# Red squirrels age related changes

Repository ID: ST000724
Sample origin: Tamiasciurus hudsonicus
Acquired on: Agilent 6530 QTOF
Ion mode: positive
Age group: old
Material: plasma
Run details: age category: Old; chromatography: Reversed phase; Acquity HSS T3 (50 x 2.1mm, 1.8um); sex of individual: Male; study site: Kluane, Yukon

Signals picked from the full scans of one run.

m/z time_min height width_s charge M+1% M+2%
129.054 20.22 8.5e3 5 - - -
221.155 20.22 4.4e3 5 1 21 -
365.136 20.22 4.2e3 4 - - -
249.185 20.23 1.2e4 5 1 19 -
149.023 20.23 9.8e3 4 - - -
333.207 20.23 4.2e3 10 1 30 -
167.031 20.24 1.5e4 3 1 9 -
357.275 20.24 3.7e3 4 - - -
181.158 20.25 4.2e3 4 1 16 -
195.136 20.25 3.5e3 4 - - -
295.227 20.26 1.6e4 6 1 22 -
241.181 20.26 1.4e4 5 1 18 -
251.201 20.26 3.5e3 9 - - -
277.215 20.27 5.7e3 6 - - -
351.195 20.27 4.6e3 6 - - -
223.169 20.27 3.7e3 5 - - -
251.198 20.28 3.2e3 10 - - -
310.236 20.30 6.5e3 5 - - -
288.254 20.30 5.3e3 5 - - -
267.195 20.31 4.9e3 10 1 23 -
129.981 20.32 3.2e3 65 - - -
357.276 20.34 5.0e3 5 - - -
635.377 20.35 5.4e3 5 - - -
415.283 20.35 5.2e3 5 1 28 -
577.373 20.35 4.5e3 5 1 39 -
385.223 20.36 5.5e3 6 1 28 -
407.185 20.36 4.9e3 5 - - -
425.231 20.36 3.6e3 2 - - -
277.182 20.37 9.2e3 3 1 19 -
237.185 20.38 3.6e3 6 1 17 -
279.232 20.40 1.7e4 4 1 19 -
297.243 20.40 1.5e4 4 1 20 -
177.104 20.40 5.9e3 4 2 20 -
221.155 20.40 5.8e3 6 1 18 -
315.253 20.41 1.3e4 5 - - -
213.098 20.42 5.3e3 5 2 33 -
441.159 20.42 4.1e3 4 1 25 -
404.265 20.43 1.2e4 4 1 28 -
369.228 20.43 9.2e3 4 1 27 -
471.193 20.43 4.5e3 5 1 25 -
211.205 20.43 4.3e3 5 1 20 -
244.227 20.43 5.0e3 5 1 15 -
295.194 20.44 1.1e4 2 - - -
255.199 20.44 5.7e3 5 - - -
266.208 20.44 3.6e3 5 - - -
269.211 20.45 3.5e3 9 1 21 -
291.195 20.46 6.7e3 8 1 26 -
317.212 20.47 8.2e3 6 - - -
478.322 20.47 4.8e3 5 1 40 -
303.232 20.47 4.1e3 3 - - -
251.199 20.47 3.7e3 6 - - -
343.225 20.48 1.5e4 5 1 22 -
499.304 20.53 3.3e3 5 - - -
200.201 20.53 2.2e4 5 1 16 -
416.265 20.53 1.2e4 5 1 27 7
263.201 20.53 1.2e4 4 1 17 -
222.183 20.53 4.6e3 5 1 26 -
121.097 20.53 3.5e3 4 - - -
303.195 20.54 1.3e4 3 1 21 -
437.189 20.54 4.8e3 6 1 33 -
453.160 20.54 3.6e3 5 - - -
319.237 20.55 3.9e3 6 - - -
336.226 20.55 3.2e3 7 - - -
318.241 20.56 1.3e4 5 - - -
278.248 20.56 7.6e3 5 - - -
295.226 20.57 5.2e3 6 1 27 -
277.192 20.59 4.6e3 4 - - -
373.271 20.61 5.1e3 4 1 31 -
431.278 20.61 4.0e3 5 - - -
589.372 20.62 3.7e3 5 - - -
365.138 20.63 2.2e4 8 1 24 -
647.376 20.63 3.6e3 5 1 39 -
163.076 20.63 4.4e3 9 1 16 -
142.969 20.63 3.4e3 6 - - -
338.242 20.64 3.8e3 8 - - -
343.226 20.65 3.3e3 7 - - -
359.220 20.68 2.2e4 5 1 24 8
140.991 20.69 3.4e3 5 - - -
355.227 20.70 5.0e3 4 - - -
333.212 20.70 4.6e3 4 1 28 -
339.198 20.71 1.9e4 5 1 25 9
357.277 20.71 5.6e3 3 - - -
333.207 20.71 5.2e3 5 - - -
277.215 20.72 1.2e4 4 - - -
282.279 20.72 3.2e3 6 - - -
300.290 20.73 1.4e4 5 - - -
184.987 20.73 9.6e3 111 - - -
301.289 20.73 3.9e3 4 - - -
289.157 20.73 7.7e3 3 1 20 -
267.182 20.73 3.9e3 4 - - -
303.230 20.74 3.4e3 6 1 26 -
443.242 20.75 5.0e3 5 1 32 -
158.998 20.76 1.2e4 66 - - -
116.986 20.77 6.0e3 110 - - -
186.983 20.80 4.1e3 102 1 12 -
315.253 20.80 3.2e3 4 - - -
397.221 20.81 1.5e4 5 1 25 -
357.223 20.81 4.8e3 3 - - -
579.293 20.81 3.7e3 3 1 35 -
57.071 20.81 3.3e3 6 - - -
318.238 20.82 4.6e3 5 - - -
349.233 20.82 3.9e3 6 1 24 -
249.183 20.82 3.7e3 6 1 23 -
371.208 20.82 3.4e3 10 - - -
299.203 20.83 4.6e3 5 - - -
241.216 20.84 5.1e3 5 1 22 -
373.232 20.85 6.5e3 7 1 25 -
446.348 20.87 1.2e4 5 1 34 8
368.221 20.87 5.8e3 4 - - -
211.110 20.87 4.4e3 4 - - -
345.231 20.87 4.3e3 4 - - -
346.239 20.88 6.4e3 4 1 32 9
313.145 20.88 1.4e4 5 1 21 -
355.219 20.88 4.5e3 5 1 24 -
91.055 20.88 3.4e3 4 - - -
281.247 20.89 1.6e4 4 1 25 -
299.257 20.89 5.4e3 3 - - -
198.624 20.89 4.1e3 4 2 25 -
389.232 20.89 3.9e3 5 1 32 -
335.216 20.90 8.7e3 6 - - -
237.150 20.91 3.6e3 4 - - -
333.207 20.93 5.1e3 5 1 25 -
140.993 20.93 4.1e3 48 - - -
269.224 20.93 3.6e3 4 - - -
303.228 20.93 3.3e3 7 - - -
463.270 20.94 9.7e3 7 1 34 9
291.225 20.94 5.3e3 5 - - -
517.279 20.95 3.3e3 7 1 35 -
205.086 20.97 1.6e4 5 1 15 5
149.023 20.97 1.3e4 4 - - -
579.293 20.97 6.7e3 3 1 37 -
280.166 20.97 5.1e3 3 - - -
447.311 20.98 1.8e4 4 1 29 9
469.292 20.98 1.0e4 4 1 32 10
429.300 20.98 4.0e3 5 1 26 -
143.961 20.99 1.1e4 111 - - -
330.337 20.99 3.8e3 5 1 26 -
265.181 21.01 4.2e3 3 - - -
257.213 21.02 3.2e3 6 - - -
218.102 21.03 6.1e3 4 2 28 -
293.209 21.03 9.4e3 5 1 20 21
197.591 21.03 4.6e3 4 2 39 -
301.216 21.04 1.8e4 4 1 24 -
323.200 21.05 1.4e4 4 - - -
99.970 21.07 4.1e3 111 - - -
345.240 21.09 9.4e3 5 - - -
305.246 21.09 8.9e3 6 1 25 -
385.223 21.09 1.4e4 5 1 24 -
335.221 21.09 9.4e3 5 1 22 -
197.190 21.09 8.8e3 4 1 13 -
501.320 21.09 6.2e3 5 1 37 14
313.236 21.09 5.1e3 6 - - -
145.955 21.09 4.6e3 111 - - -
179.179 21.09 4.4e3 4 - - -
239.166 21.10 2.0e4 4 1 17 -
140.994 21.10 3.6e3 8 - - -
378.243 21.11 1.2e4 4 1 31 -
277.215 21.11 4.8e3 7 - - -
371.205 21.11 3.9e3 3 - - -
381.264 21.11 3.7e3 5 1 34 -
302.306 21.12 1.4e4 4 1 21 -
317.211 21.12 7.2e3 10 - - -
347.231 21.12 4.4e3 5 - - -
311.202 21.12 3.8e3 5 - - -
349.236 21.12 3.6e3 5 - - -
403.247 21.13 1.4e4 3 1 25 -
424.340 21.14 4.4e3 5 1 39 -
424.344 21.14 4.2e3 6 - - -
971.152 21.17 2.1e4 5 - - -
401.234 21.18 1.4e4 5 1 29 -
873.852 21.18 9.4e3 5 - - -
873.940 21.18 8.5e3 4 - - -
874.049 21.18 6.9e3 2 - - -
423.222 21.19 1.0e4 6 1 28 -
973.373 21.19 5.1e3 6 - - -
279.232 21.19 3.8e3 5 - - -
975.267 21.21 3.6e3 6 - - -
975.156 21.22 4.4e3 7 - - -
975.250 21.22 3.9e3 4 - - -
308.222 21.23 5.2e3 5 - - -
333.204 21.24 1.2e4 4 1 21 -
253.216 21.24 8.3e3 6 1 19 -
455.314 21.25 4.1e3 4 1 38 -
271.225 21.25 3.3e3 7 - - -
337.236 21.27 1.2e4 21 1 24 -
476.281 21.27 4.0e3 4 - - -
378.259 21.28 9.6e3 4 1 26 -
265.179 21.29 1.6e4 4 1 20 -
540.366 21.29 1.1e4 4 1 28 10
562.348 21.29 6.0e3 5 1 35 13
243.196 21.29 5.7e3 4 - - -
691.419 21.29 5.6e3 3 - - -
541.363 21.29 3.7e3 5 1 29 -
317.213 21.29 1.9e4 7 1 33 -
183.174 21.29 6.8e3 4 1 15 -
291.196 21.29 4.7e3 6 1 19 -
309.205 21.30 1.6e4 4 1 17 -
299.258 21.30 1.1e4 3 1 21 -
269.211 21.30 9.0e3 4 1 14 -
355.221 21.30 5.6e3 4 - - -
283.229 21.30 4.8e3 5 - - -
198.624 21.30 3.8e3 5 - - -
283.232 21.31 4.5e3 4 - - -
361.234 21.31 3.5e3 4 - - -
411.309 21.32 1.7e4 4 1 25 -
277.217 21.32 5.4e3 5 - - -
347.252 21.33 4.0e3 4 - - -
402.357 21.34 3.9e3 4 1 31 -
371.327 21.34 1.1e4 4 - - -
393.305 21.34 5.0e3 4 1 30 -
413.269 21.36 1.3e4 4 1 28 -
373.273 21.36 4.3e3 3 - - -
353.241 21.37 4.3e3 4 - - -
363.257 21.37 3.7e3 8 - - -
427.285 21.38 6.1e3 4 1 36 -
307.227 21.39 5.3e3 8 - - -
158.998 21.39 6.5e3 35 - - -
347.223 21.40 5.7e3 4 - - -
400.342 21.41 1.7e4 3 - - -
490.292 21.41 6.3e3 4 - - -
289.179 21.41 5.1e3 3 1 26 -
492.309 21.41 4.7e3 5 1 36 -
401.340 21.41 4.6e3 4 1 30 -
468.310 21.42 1.2e4 4 1 30 -
617.367 21.44 4.6e3 4 1 46 19
321.239 21.46 5.6e3 7 - - -
335.219 21.47 1.6e4 9 1 21 -
255.232 21.47 1.3e4 4 1 19 -
297.242 21.47 1.3e4 5 1 21 -
370.295 21.47 9.9e3 4 - - -
247.226 21.47 6.9e3 4 1 18 -
452.313 21.48 5.0e3 4 - - -
172.115 21.49 1.3e4 4 1 15 -
182.984 21.50 5.2e3 36 - - -
116.054 21.50 4.3e3 3 - - -
141.959 21.51 2.1e4 35 - - -
128.987 21.51 3.9e3 35 - - -
421.235 21.52 9.9e3 3 - - -
225.185 21.52 8.2e3 3 - - -
289.181 21.52 5.5e3 5 - - -
399.253 21.52 4.8e3 4 - - -
172.976 21.52 4.2e3 34 - - -
249.185 21.52 3.3e3 10 - - -
408.309 21.53 4.4e3 4 - - -
307.226 21.54 1.6e4 4 1 19 -
237.221 21.54 3.5e3 3 - - -
493.362 21.54 1.9e4 3 1 31 -
427.285 21.54 1.6e4 4 1 29 12
364.249 21.54 9.0e3 4 1 38 12
277.215 21.54 6.1e3 3 - - -
471.379 21.54 6.0e3 3 1 37 -
405.299 21.54 5.8e3 4 1 35 -
386.231 21.55 6.1e3 4 - - -
633.412 21.55 5.1e3 4 - - -
398.361 21.55 3.5e3 5 1 43 -
777.403 21.56 2.0e4 7 1 47 14
299.201 21.56 1.8e4 4 1 22 -
655.396 21.56 1.5e4 3 1 43 15
561.379 21.56 1.2e4 7 1 46 14
189.591 21.56 3.5e3 4 2 27 -
772.449 21.56 3.3e3 7 1 57 28
253.215 21.57 8.3e3 5 1 20 -
609.412 21.57 4.5e3 2 1 38 -
126.982 21.58 5.5e3 35 - - -
271.227 21.58 4.9e3 4 1 27 -
426.358 21.59 1.5e4 4 - - -
635.427 21.59 7.0e3 4 - - -
327.252 21.59 4.7e3 3 - - -
443.263 21.60 6.9e3 3 1 30 -
399.241 21.60 3.7e3 5 - - -
322.265 21.61 4.5e3 5 - - -
351.251 21.62 1.1e4 5 - - -
167.013 21.62 5.3e3 35 - - -
110.009 21.62 3.2e3 35 - - -
368.350 21.64 4.5e3 2 - - -
97.969 21.64 3.8e3 36 - - -
287.236 21.65 1.6e4 4 1 20 -
341.210 21.65 1.5e4 6 1 23 -
253.632 21.65 1.2e4 3 2 28 -
304.241 21.65 7.1e3 4 - - -
357.261 21.66 1.1e4 4 1 21 -
440.315 21.66 8.9e3 4 1 32 -
503.334 21.66 7.8e3 3 1 32 -
304.239 21.66 7.2e3 5 - - -
323.232 21.66 4.1e3 3 1 27 -
462.298 21.66 3.3e3 4 - - -
269.226 21.67 6.9e3 4 1 18 -
365.236 21.68 1.1e4 3 - - -
387.255 21.68 6.7e3 4 - - -
445.308 21.68 3.7e3 3 - - -
116.986 21.69 5.7e3 36 - - -
347.254 21.69 4.7e3 3 - - -
373.238 21.69 4.6e3 6 - - -
285.223 21.69 1.2e4 6 1 24 -
359.250 21.69 4.3e3 3 - - -
322.271 21.70 1.2e4 4 - - -
399.238 21.70 8.2e3 5 1 27 -
627.438 21.70 4.7e3 3 - - -
277.217 21.71 1.5e4 4 1 22 -
351.187 21.71 9.3e3 3 1 20 -
313.237 21.71 8.1e3 4 1 25 -
455.283 21.71 6.5e3 4 1 28 -
282.278 21.71 4.7e3 4 - - -
330.263 21.71 3.6e3 4 - - -
237.186 21.72 1.5e4 3 1 16 -
278.641 21.72 1.3e4 4 1 9 -
383.224 21.72 7.9e3 4 1 27 -
401.288 21.72 6.8e3 3 1 30 -
351.246 21.72 6.0e3 11 1 25 -
281.224 21.72 3.8e3 3 - - -
361.243 21.72 3.5e3 7 - - -
271.228 21.73 4.9e3 3 - - -
211.205 21.74 4.9e3 3 - - -
280.160 21.74 4.8e3 4 - - -
835.604 21.74 3.4e3 3 1 56 -
239.165 21.75 1.9e4 3 1 13 -
371.295 21.75 1.7e4 4 - - -
389.305 21.75 1.4e4 3 - - -
425.232 21.75 1.3e4 3 1 28 -
261.147 21.75 1.2e4 3 - - -
476.279 21.75 9.2e3 2 - - -
385.241 21.75 3.4e3 4 1 40 -
477.290 21.75 3.2e3 4 - - -
143.960 21.76 1.9e4 31 - - -
372.303 21.76 6.2e3 5 - - -
356.233 21.77 8.1e3 4 - - -
145.955 21.77 6.8e3 32 - - -
445.309 21.77 6.0e3 6 - - -
494.325 21.78 2.1e4 7 - - -
184.986 21.78 1.6e4 31 1 9 42
140.994 21.78 6.1e3 31 - - -
334.251 21.78 3.6e3 4 - - -
99.969 21.79 6.3e3 29 - - -
111.117 21.79 1.5e4 3 1 8 -
287.223 21.79 9.1e3 3 - - -
304.246 21.79 8.1e3 3 - - -
405.300 21.79 7.1e3 2 - - -
168.099 21.79 4.1e3 4 - - -
255.228 21.79 3.5e3 4 - - -
427.283 21.80 1.7e4 4 1 32 -
489.334 21.81 4.3e3 4 - - -
253.217 21.82 5.8e3 10 - - -
410.324 21.82 5.2e3 4 - - -
641.466 21.82 4.2e3 4 - - -
639.457 21.82 3.6e3 3 1 46 -
663.452 21.83 5.6e3 2 1 41 -
369.381 21.83 4.8e3 4 1 30 -
367.230 21.83 4.6e3 4 - - -
430.388 21.83 3.7e3 3 - - -
365.209 21.84 2.1e4 2 - - -
402.239 21.84 1.0e4 4 1 32 -
359.195 21.84 8.7e3 2 - - -
307.121 21.84 8.7e3 3 - - -
379.202 21.84 7.5e3 3 - - -
543.328 21.84 6.9e3 3 1 26 -
383.222 21.84 6.2e3 3 - - -
296.206 21.84 6.0e3 4 - - -
461.296 21.84 5.4e3 3 1 37 -
559.365 21.84 3.8e3 2 - - -
443.283 21.84 3.7e3 4 - - -
327.152 21.84 2.1e4 3 1 22 -
307.225 21.84 1.9e4 6 1 23 -
285.138 21.84 1.8e4 4 - - -
296.131 21.84 1.6e4 4 1 24 -
298.135 21.84 1.5e4 5 - - -
394.209 21.84 1.1e4 4 - - -
564.308 21.84 1.0e4 3 - - -
506.324 21.84 9.1e3 4 1 42 -
245.150 21.84 8.2e3 3 - - -
271.158 21.84 6.6e3 4 - - -
528.309 21.84 6.3e3 4 - - -
355.193 21.84 6.3e3 6 - - -
140.583 21.84 6.1e3 5 - - -
300.128 21.84 5.8e3 4 - - -
326.168 21.84 5.4e3 4 - - -
377.192 21.84 5.2e3 3 - - -
201.183 21.84 5.0e3 3 - - -
480.335 21.84 4.8e3 3 - - -
318.149 21.84 4.5e3 4 - - -
347.224 21.84 4.5e3 3 - - -
161.097 21.84 4.3e3 4 - - -
565.319 21.84 3.9e3 2 - - -
313.144 21.84 3.6e3 2 - - -
394.320 21.84 3.2e3 3 - - -
299.142 21.84 3.2e3 3 - - -
407.190 21.85 5.8e3 3 - - -
598.267 21.86 1.0e4 4 - - -
608.293 21.86 6.6e3 3 - - -
592.252 21.86 5.2e3 3 1 37 -
400.378 21.86 4.7e3 4 - - -
600.271 21.86 3.6e3 3 - - -
537.799 21.87 2.0e4 3 1 15 -
546.286 21.87 8.0e3 2 2 48 -
286.625 21.87 7.9e3 3 2 42 -
104.107 21.87 6.6e3 4 - - -
602.279 21.87 6.2e3 4 1 42 -
795.955 21.87 5.7e3 3 2 98 -
459.746 21.87 4.8e3 3 2 54 -
547.289 21.87 4.3e3 3 2 50 -
756.446 21.87 4.1e3 4 1 50 -
